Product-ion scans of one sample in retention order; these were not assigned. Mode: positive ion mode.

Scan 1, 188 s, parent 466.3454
209.128	9
213.161	8
337.253	21
338.258	9
412.284	100
413.289	29
430.296	54
431.295	15
448.304	20
449.308	11

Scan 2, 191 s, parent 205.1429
121.071	7
157.082	8
162.976	17
163.973	7
168.069	6
178.020	6
178.120	100
178.152	7
179.121	20
196.127	10

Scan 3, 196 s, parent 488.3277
107.967	21
132.101	28
164.093	21
343.292	100
344.300	60
354.260	27
413.262	36
470.296	35
485.355	70
486.364	32

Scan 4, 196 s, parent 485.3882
132.099	58
143.070	35
224.154	37
227.177	34
284.824	37
343.296	100
354.261	39
413.273	77
430.295	38
466.318	35

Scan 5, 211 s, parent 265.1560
119.082	26
136.112	25
159.011	25
163.034	26
191.148	27
202.923	27
212.071	32
245.156	25
257.093	25
263.127	100

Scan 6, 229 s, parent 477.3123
147.117	24
271.240	19
413.268	13
415.283	18
423.254	12
441.264	23
442.266	13
457.281	11
459.274	100
460.276	23

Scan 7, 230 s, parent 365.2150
135.038	9
205.079	17
207.098	100
208.102	9
219.860	8
261.146	24
301.133	13
319.152	47
320.158	20
331.187	16

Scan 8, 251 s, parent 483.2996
156.150	7
157.098	7
219.214	7
299.179	7
439.281	100
440.283	16
441.118	6
441.302	7
467.343	8
481.268	8

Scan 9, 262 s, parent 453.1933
204.060	68
257.959	59
282.090	59
287.049	100
306.184	66
318.122	61
386.466	58
422.728	58
450.041	90
451.282	59

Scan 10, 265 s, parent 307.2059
149.091	69
179.065	100
193.030	74
199.153	67
204.106	74
208.978	63
222.079	73
246.014	62
252.120	65
305.193	80

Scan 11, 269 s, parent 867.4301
245.945	8
307.188	7
416.498	7
437.195	31
438.193	9
453.168	100
454.171	27
455.164	31
456.156	8
784.381	7

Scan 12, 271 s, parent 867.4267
170.882	7
437.186	17
438.195	7
453.165	100
454.169	37
455.162	24
456.223	7
655.828	7
701.159	6
779.694	7

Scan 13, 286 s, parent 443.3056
167.032	100
169.040	37
193.152	35
208.996	36
222.082	36
258.231	49
318.080	45
400.047	50
425.270	56
431.878	40

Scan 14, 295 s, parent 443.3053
133.099	12
163.145	13
167.034	100
189.165	11
203.180	12
257.223	11
259.243	10
315.157	13
425.266	51
427.275	10

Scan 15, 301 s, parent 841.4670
251.056	16
337.102	100
338.106	27
527.284	21
528.336	8
532.796	8
611.685	11
701.965	8
709.123	10
709.266	8

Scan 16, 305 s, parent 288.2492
91.052	48
111.045	49
117.071	88
131.086	100
143.085	52
149.926	52
173.132	98
257.132	49
260.202	60
286.308	98

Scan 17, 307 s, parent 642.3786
101.000	9
165.015	9
328.226	29
329.168	8
337.106	100
338.107	33
339.115	12
339.232	10
345.182	9
547.479	10

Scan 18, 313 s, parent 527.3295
191.176	16
251.054	100
294.922	13
376.220	14
454.163	14
483.310	51
484.311	34
489.157	15
525.298	14
525.481	19

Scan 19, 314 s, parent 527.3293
251.052	68
398.857	18
418.862	12
438.270	23
438.759	14
453.184	13
483.305	100
484.311	32
485.348	12
493.463	12

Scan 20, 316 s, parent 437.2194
135.086	57
195.107	69
225.067	60
265.208	60
269.981	57
277.194	64
337.103	100
359.184	62
377.175	68
427.287	58

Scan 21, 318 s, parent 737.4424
156.140	5
194.077	6
283.154	6
317.207	5
337.103	100
337.156	13
338.067	6
338.103	24
527.294	6
650.152	6

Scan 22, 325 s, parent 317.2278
148.116	26
149.061	100
150.033	24
194.884	29
198.937	24
215.988	28
221.202	28
299.199	73
301.216	31
315.193	30

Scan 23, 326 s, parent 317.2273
149.058	80
164.152	24
201.161	24
209.111	25
223.083	27
253.269	25
270.034	25
285.171	25
299.195	100
315.187	36

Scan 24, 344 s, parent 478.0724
168.032	60
170.029	21
320.012	22
348.007	65
350.005	100
351.011	22
352.004	88
354.004	24
437.266	20
455.277	20

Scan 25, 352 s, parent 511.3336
134.102	17
225.019	18
235.062	19
243.091	18
283.167	21
393.173	21
467.313	100
468.319	39
469.330	18
509.288	18

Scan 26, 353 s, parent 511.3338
122.878	2
135.019	2
239.231	2
263.122	2
334.214	2
389.862	2
467.314	100
468.319	27
497.984	2
509.303	3

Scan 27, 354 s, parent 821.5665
207.102	6
333.204	22
334.206	13
335.213	9
467.312	40
468.317	18
511.303	100
512.306	28
513.307	11
533.286	9

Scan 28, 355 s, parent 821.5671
247.132	12
316.193	8
333.203	39
467.312	44
468.318	9
484.314	9
511.302	100
512.305	33
513.315	9
819.464	8

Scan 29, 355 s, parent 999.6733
269.116	5
427.333	4
467.315	41
468.317	17
511.302	100
512.226	4
512.306	36
513.301	10
529.322	5
665.344	4

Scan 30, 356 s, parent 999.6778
467.315	19
468.314	9
511.304	100
512.307	35
513.308	10

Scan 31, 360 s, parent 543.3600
179.068	39
298.921	46
360.881	41
371.154	35
467.315	66
498.479	34
500.380	33
503.689	33
540.234	34
541.311	100

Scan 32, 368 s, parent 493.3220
135.083	62
136.117	67
217.045	74
288.922	90
419.175	83
425.268	73
426.316	88
445.144	100
453.257	65
455.314	86

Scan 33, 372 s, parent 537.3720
158.966	72
226.951	66
258.907	73
313.782	70
317.137	72
319.146	77
323.109	66
456.135	100
521.230	69
535.308	89

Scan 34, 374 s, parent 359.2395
190.054	31
191.066	100
213.126	42
231.098	39
271.128	36
288.911	29
311.166	28
341.024	31
357.202	47
357.271	43

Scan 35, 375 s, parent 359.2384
143.087	22
179.078	22
191.067	100
192.071	36
231.096	54
253.152	21
261.153	29
339.189	22
357.142	29
357.204	66

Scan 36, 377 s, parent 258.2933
109.066	69
131.132	70
149.138	73
201.085	77
217.982	69
232.018	64
240.240	66
242.153	66
256.262	100
256.302	69

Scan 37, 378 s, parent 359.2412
151.037	51
165.051	51
183.118	55
191.067	98
288.922	64
300.980	52
303.992	53
330.894	49
357.148	77
357.201	100

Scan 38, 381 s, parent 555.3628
156.205	21
334.986	20
342.849	17
368.268	20
384.828	21
481.781	20
486.792	20
493.295	18
511.340	100
538.217	21

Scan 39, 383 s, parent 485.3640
226.152	19
268.779	25
332.321	18
350.893	21
372.247	100
373.252	26
381.862	21
403.222	19
443.202	20
472.334	19

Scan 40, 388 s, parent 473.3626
202.074	11
228.813	11
335.212	11
360.252	100
361.253	35
362.258	18
365.151	11
397.345	11
410.175	12
471.540	11

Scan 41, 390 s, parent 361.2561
105.030	30
155.095	32
226.953	39
230.127	100
265.140	24
271.122	27
273.185	24
292.122	25
298.161	28
359.222	29

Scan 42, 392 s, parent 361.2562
135.075	32
163.075	40
189.089	28
190.085	22
230.125	100
243.105	23
252.073	26
271.134	65
272.133	25
359.214	27

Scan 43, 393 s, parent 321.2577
145.096	71
163.115	63
163.148	56
183.119	100
187.105	73
229.010	60
233.110	86
275.199	90
301.211	63
319.177	65

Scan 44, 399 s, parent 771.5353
317.126	22
352.271	22
357.193	29
361.234	100
362.241	26
365.135	44
366.218	22
676.108	24
679.787	22
718.885	23

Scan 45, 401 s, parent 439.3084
173.128	74
268.159	76
276.121	71
299.169	98
336.160	77
351.699	80
371.160	76
417.710	76
421.252	79
437.231	100

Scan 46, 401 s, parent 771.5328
83.061	39
189.088	36
226.949	35
324.831	39
357.195	42
359.222	39
361.232	100
365.139	77
397.198	40
439.293	35

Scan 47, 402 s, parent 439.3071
111.116	57
143.089	46
197.097	47
230.788	50
300.161	50
371.156	100
402.215	60
408.036	57
419.342	53
436.291	56

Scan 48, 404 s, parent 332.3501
91.053	26
203.105	24
240.266	100
241.272	21
243.138	28
247.130	23
267.143	26
267.205	26
287.977	35
327.005	21

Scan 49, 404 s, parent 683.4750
202.085	43
205.132	50
226.952	59
277.201	47
361.233	100
419.228	41
437.318	43
589.267	42
595.302	42
612.632	42

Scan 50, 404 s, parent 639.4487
186.081	22
188.101	30
238.013	24
337.201	30
338.902	23
360.279	26
361.238	100
362.240	49
434.812	22
541.303	22

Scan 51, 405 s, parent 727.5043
155.068	81
205.158	87
254.013	74
318.218	100
361.240	87
438.213	87
450.244	91
455.335	76
501.346	81
605.402	78

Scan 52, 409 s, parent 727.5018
257.148	100
345.046	33
361.247	45
362.247	40
371.127	38
385.228	45
386.241	44
413.668	34
685.441	35
725.468	76

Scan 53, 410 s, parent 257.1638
146.984	23
195.172	31
207.177	30
213.193	22
214.015	41
230.157	23
235.078	23
254.244	40
255.090	19
255.250	100

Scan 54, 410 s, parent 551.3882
186.086	66
216.893	78
251.137	100
254.140	66
287.150	95
347.252	73
444.328	69
465.240	74
502.278	73
548.278	80

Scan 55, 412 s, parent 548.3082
215.082	51
250.086	52
263.115	52
271.157	75
288.147	51
363.214	56
465.255	94
488.269	74
490.250	100
529.376	56

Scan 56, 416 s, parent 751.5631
137.091	71
217.115	76
237.095	61
296.122	68
433.280	90
444.173	61
473.250	65
583.140	61
659.082	63
749.378	100

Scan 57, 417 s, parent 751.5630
211.084	73
336.232	64
339.107	60
417.144	64
434.259	64
528.579	80
658.674	71
709.365	66
725.885	91
749.377	100

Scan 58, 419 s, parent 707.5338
179.134	59
209.054	100
237.155	70
301.125	72
363.271	69
393.135	64
498.917	61
538.280	63
539.162	73
639.489	58

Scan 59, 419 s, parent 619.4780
163.080	65
189.020	54
285.245	63
325.288	51
347.216	49
401.075	51
416.873	75
519.200	49
550.404	60
617.412	100

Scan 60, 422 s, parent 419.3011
127.036	91
249.019	53
286.112	51
313.129	49
327.069	51
331.233	55
337.249	77
355.910	51
387.251	100
415.264	63

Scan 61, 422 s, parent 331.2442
151.095	60
207.132	55
218.864	62
240.268	100
241.195	58
263.263	65
269.278	63
293.202	58
313.287	74
329.251	58

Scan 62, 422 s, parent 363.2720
152.122	79
158.962	100
190.909	75
226.954	68
234.187	72
275.202	69
277.190	74
317.238	88
344.276	72
361.225	79

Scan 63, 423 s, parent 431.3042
139.033	40
221.134	42
291.041	40
307.170	42
319.227	39
331.238	42
362.928	41
379.222	40
428.270	48
429.314	100

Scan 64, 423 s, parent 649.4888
185.096	83
210.957	79
226.961	72
357.229	74
363.256	83
365.123	72
486.326	100
565.825	70
569.082	70
582.641	92

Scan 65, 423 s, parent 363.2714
149.127	28
203.137	39
240.195	35
243.125	25
257.190	32
278.258	38
286.304	29
344.292	66
345.295	40
361.234	100

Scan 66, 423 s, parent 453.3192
143.106	100
155.023	79
155.122	75
199.122	86
256.050	82
265.162	82
267.179	81
337.105	89
387.256	81
435.239	75

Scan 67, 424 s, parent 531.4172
149.098	44
158.965	57
177.022	46
221.125	51
297.979	41
388.891	41
423.256	45
444.212	41
451.778	47
529.370	100

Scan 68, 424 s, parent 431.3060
176.118	49
177.115	58
221.143	47
232.129	50
331.224	63
343.154	46
353.238	46
388.903	48
428.275	55
429.319	100

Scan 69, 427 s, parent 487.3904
189.027	35
250.120	28
387.092	40
395.731	30
412.867	33
419.277	27
427.204	32
453.285	29
454.290	35
485.346	100

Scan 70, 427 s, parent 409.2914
155.100	89
158.013	91
175.070	70
312.270	94
318.193	71
361.300	74
386.923	61
391.155	76
393.277	100
406.257	64

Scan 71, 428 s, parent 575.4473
203.153	32
210.111	34
226.946	32
294.987	34
375.668	36
426.973	32
541.849	50
542.329	31
573.337	32
573.397	100

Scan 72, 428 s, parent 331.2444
218.905	88
240.271	100
317.852	75
328.911	66
329.248	64
329.319	73

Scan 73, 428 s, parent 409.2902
151.072	88
230.924	85
269.206	85
277.101	85
295.229	81
307.673	96
347.166	94
371.191	100
406.240	83
407.237	96

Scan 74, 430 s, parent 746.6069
90.976	91
133.099	79
158.963	73
173.096	100
211.075	79
257.112	70
267.098	82
331.231	79
413.328	73
692.511	75

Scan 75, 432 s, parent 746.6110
133.086	100
158.963	63
177.115	68
331.182	67
453.006	65
598.350	57
619.092	56
670.239	61
739.445	65
744.449	79

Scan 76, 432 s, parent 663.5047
178.126	48
277.214	52
355.226	100
409.206	45
445.858	43
480.383	44
539.318	46
622.956	44
659.521	48
661.385	61

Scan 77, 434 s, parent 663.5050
216.916	57
307.226	55
450.082	56
495.260	100
498.387	68
502.002	60
644.950	73
659.505	67
660.515	85
661.426	72

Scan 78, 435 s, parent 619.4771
158.961	70
226.952	100
274.157	70
315.186	87
375.256	70
429.499	71
435.892	73
548.798	73
567.238	78
617.440	92

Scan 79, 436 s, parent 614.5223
221.131	89
226.949	77
243.933	87
259.034	81
277.145	92
350.878	79
424.846	96
497.291	89
500.906	87
597.426	100

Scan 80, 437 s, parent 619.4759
213.148	77
235.081	77
250.121	86
353.321	83
400.382	87
434.289	73
458.347	70
520.802	92
575.805	100
616.479	92

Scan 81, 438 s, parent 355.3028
123.037	36
139.096	38
227.117	37
288.923	39
296.966	35
298.168	39
321.664	40
331.300	100
340.924	40
353.267	83

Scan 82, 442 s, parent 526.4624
90.975	47
262.142	43
293.179	46
316.290	71
327.212	75
328.204	46
358.160	45
509.258	55
509.399	100
509.454	67

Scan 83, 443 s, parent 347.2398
220.143	21
221.113	34
223.138	20
260.166	23
261.145	100
262.149	47
265.148	17
301.178	37
329.205	27
330.214	18

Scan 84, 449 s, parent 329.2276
107.086	7
119.087	14
135.983	9
146.117	8
156.091	8
197.133	8
256.175	8
266.913	8
275.203	7
290.245	100

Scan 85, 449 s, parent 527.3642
228.942	53
259.130	72
261.137	52
263.125	100
264.933	49
283.154	56
327.092	57
327.209	62
399.196	68
510.397	52

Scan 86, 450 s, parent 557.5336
133.090	5
193.096	7
283.077	5
290.244	100
291.247	26
292.254	11
293.168	5
316.296	5
323.222	5
331.276	5

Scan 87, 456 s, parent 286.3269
132.985	12
152.998	13
225.130	13
255.319	12
260.230	17
267.069	13
268.297	15
279.083	16
284.292	20
284.329	100

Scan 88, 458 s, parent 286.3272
146.115	16
182.837	20
184.167	22
211.154	17
220.946	17
253.038	22
266.205	20
268.303	17
270.305	17
284.331	100

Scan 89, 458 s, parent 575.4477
135.054	84
209.022	79
217.116	74
307.185	81
307.276	78
392.859	88
412.847	76
434.717	100
550.465	78
553.734	86

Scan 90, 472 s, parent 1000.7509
133.081	9
276.036	9
338.244	19
644.163	8
685.433	100
685.508	9
686.439	32
687.440	14
845.282	8
883.775	9

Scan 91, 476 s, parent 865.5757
304.260	100
305.263	25
306.267	4
585.531	31
586.533	11
587.539	3

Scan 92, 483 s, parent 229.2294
95.085	47
117.089	79
131.107	54
139.110	100
142.062	78
145.925	36
160.140	35
173.154	38
196.187	35
209.193	47

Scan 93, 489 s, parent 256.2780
77.909	75
88.074	100
128.107	88
139.992	78
168.144	69
171.863	83
214.216	68
226.156	80
231.046	91
235.848	72

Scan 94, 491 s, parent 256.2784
109.955	73
144.979	88
161.139	75
177.147	82
189.173	82
212.046	100
214.126	78
226.147	87
233.047	75
239.202	75

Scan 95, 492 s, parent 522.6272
149.123	100
327.200	83
341.384	77
393.877	79
395.221	81
406.269	98
451.491	79
498.366	81
520.342	96
520.582	92

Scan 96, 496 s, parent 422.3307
137.131	52
190.115	71
272.068	48
285.971	56
288.922	100
292.994	66
358.295	62
388.703	91
389.704	55
405.199	55

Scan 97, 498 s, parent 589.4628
200.067	30
226.951	41
304.255	100
305.265	90
411.358	44
465.323	32
476.540	46
504.310	33
512.807	30
587.770	37

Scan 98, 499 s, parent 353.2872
155.036	20
249.144	100
263.232	19
295.287	21
325.205	19
331.306	31
333.241	32
336.306	19
351.141	21
351.248	64

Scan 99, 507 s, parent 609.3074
133.087	81
497.242	68
497.826	70
518.246	67
531.244	93
532.153	71
550.263	99
566.895	71
579.259	68
607.380	100

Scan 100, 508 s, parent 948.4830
226.947	76
482.864	58
506.259	54
612.020	74
673.271	100
747.318	67
848.383	67
886.401	60
902.240	57
930.407	85

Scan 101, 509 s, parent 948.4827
257.232	70
328.927	77
376.182	80
499.828	68
747.321	80
916.385	91
918.801	74
930.422	97
931.396	100
932.425	91

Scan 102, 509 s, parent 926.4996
226.947	75
242.942	53
476.193	60
535.217	71
719.845	72
839.494	65
908.435	100
922.011	91
923.571	67
923.622	69

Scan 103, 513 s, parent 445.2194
167.038	42
226.953	46
242.930	39
246.892	43
259.028	46
329.198	47
353.688	42
425.225	50
427.318	52
443.333	100

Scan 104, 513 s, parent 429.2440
158.961	54
226.951	86
255.211	55
258.199	54
266.088	53
292.964	57
311.336	52
367.730	61
418.158	54
427.305	100

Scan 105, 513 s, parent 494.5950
220.927	43
226.949	100
309.156	48
327.240	51
425.841	54
429.214	42
445.174	56
451.445	47
459.345	42
492.543	54

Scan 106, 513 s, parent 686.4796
245.989	29
257.228	25
469.298	26
571.784	29
624.295	27
624.399	28
681.413	32
682.412	63
683.425	100
684.420	27

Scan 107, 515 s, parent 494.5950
226.951	67
283.171	46
288.925	46
292.041	46
362.160	45
429.221	100
430.218	69
452.207	55
455.314	43
492.924	43

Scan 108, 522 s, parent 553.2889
177.123	78
244.072	70
268.084	61
288.921	68
346.125	71
375.071	74
408.917	60
419.193	100
510.681	64
550.505	60

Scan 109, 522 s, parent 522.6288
247.101	66
248.998	81
307.181	76
323.208	67
341.045	71
377.712	100
388.844	66
423.276	64
496.127	72
498.938	78

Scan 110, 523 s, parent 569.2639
135.048	43
158.965	48
191.178	45
226.950	54
235.131	44
294.976	42
313.276	59
362.923	100
418.359	49
496.796	40

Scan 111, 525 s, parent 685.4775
154.070	71
157.104	63
226.951	75
481.903	61
650.414	88
650.953	79
682.412	100
683.302	76
683.428	86
683.479	68

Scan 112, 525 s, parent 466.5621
240.272	64
242.272	43
263.157	47
290.173	56
353.279	63
448.830	42
460.180	100
464.310	41
464.919	41

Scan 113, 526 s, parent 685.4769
235.127	100
283.111	63
330.061	60
335.220	68
353.097	63
422.017	60
434.887	61
500.359	58
606.393	72
676.942	90

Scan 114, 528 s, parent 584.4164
225.260	60
226.947	100
227.962	75
309.840	48
366.839	48
404.296	69
548.335	55
550.289	52
581.903	49
582.400	88

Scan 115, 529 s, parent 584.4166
226.952	100
311.941	32
430.915	38
447.906	66
459.166	35
461.190	33
548.352	35
573.897	62
581.449	53
581.909	44

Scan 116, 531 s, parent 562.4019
139.141	49
226.953	80
301.130	56
344.261	47
424.889	78
430.911	66
551.880	58
559.263	41
559.380	75
560.384	100

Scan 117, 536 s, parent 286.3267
174.950	49
205.101	48
229.081	41
229.961	39
268.300	32
274.824	37
284.297	100

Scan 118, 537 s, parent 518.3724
158.961	49
188.101	51
246.914	54
288.927	52
377.191	48
487.333	58
494.410	48
507.340	54
515.384	92
516.389	100

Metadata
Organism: Cyanobacteria
MS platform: maXis
Preparation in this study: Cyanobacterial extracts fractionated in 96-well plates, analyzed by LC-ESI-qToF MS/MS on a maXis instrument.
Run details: method: LC-ESI-qToF MS/MS, maXis
Title: Cyanobacteria
